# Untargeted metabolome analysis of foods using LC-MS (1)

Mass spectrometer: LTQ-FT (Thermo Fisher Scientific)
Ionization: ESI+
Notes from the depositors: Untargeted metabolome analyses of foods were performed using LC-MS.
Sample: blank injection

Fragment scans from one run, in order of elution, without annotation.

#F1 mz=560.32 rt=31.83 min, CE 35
  523.92 : 100

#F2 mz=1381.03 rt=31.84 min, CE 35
  556.93 : 100

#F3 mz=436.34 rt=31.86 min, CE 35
  225.60 : 3
  372.56 : 2
  391.10 : 100
  394.60 : 3

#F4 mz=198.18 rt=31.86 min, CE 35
  66.89 : 36
  68.97 : 27
  71.06 : 26
  71.74 : 16
  79.04 : 27
  81.09 : 69
  83.01 : 100
  84.69 : 15
  85.94 : 37
  88.14 : 12
  93.18 : 46
  94.95 : 9
  97.00 : 89
  98.95 : 9
  100.05 : 34
  107.04 : 23
  109.11 : 12
  111.02 : 87
  114.11 : 46
  119.07 : 28
  121.06 : 44
  125.15 : 41
  128.12 : 45
  135.06 : 59
  156.92 : 65
  157.77 : 32
  170.06 : 11
  179.98 : 27

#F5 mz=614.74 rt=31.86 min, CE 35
  322.77 : 33
  323.53 : 20
  366.74 : 36
  440.85 : 66
  577.65 : 29
  587.82 : 72
  614.58 : 100

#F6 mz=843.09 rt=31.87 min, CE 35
  543.95 : 100
  565.25 : 45

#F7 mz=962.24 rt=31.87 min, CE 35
  596.31 : 100

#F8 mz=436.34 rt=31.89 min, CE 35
  148.80 : 3
  338.22 : 5
  391.14 : 100
  394.94 : 8

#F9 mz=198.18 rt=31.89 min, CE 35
  68.82 : 11
  79.25 : 29
  80.94 : 39
  82.96 : 100
  96.92 : 30
  99.68 : 28
  111.08 : 18
  112.08 : 21
  121.18 : 44
  123.13 : 7
  127.93 : 16
  156.91 : 22
  179.90 : 10

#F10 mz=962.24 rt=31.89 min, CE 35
  503.24 : 51
  915.67 : 100

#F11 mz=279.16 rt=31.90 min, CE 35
  149.04 : 14
  155.03 : 7
  167.05 : 7
  204.84 : 100
  209.07 : 3
  233.05 : 3
  258.03 : 6
  261.35 : 9

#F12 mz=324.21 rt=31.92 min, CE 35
  212.13 : 2
  268.16 : 100
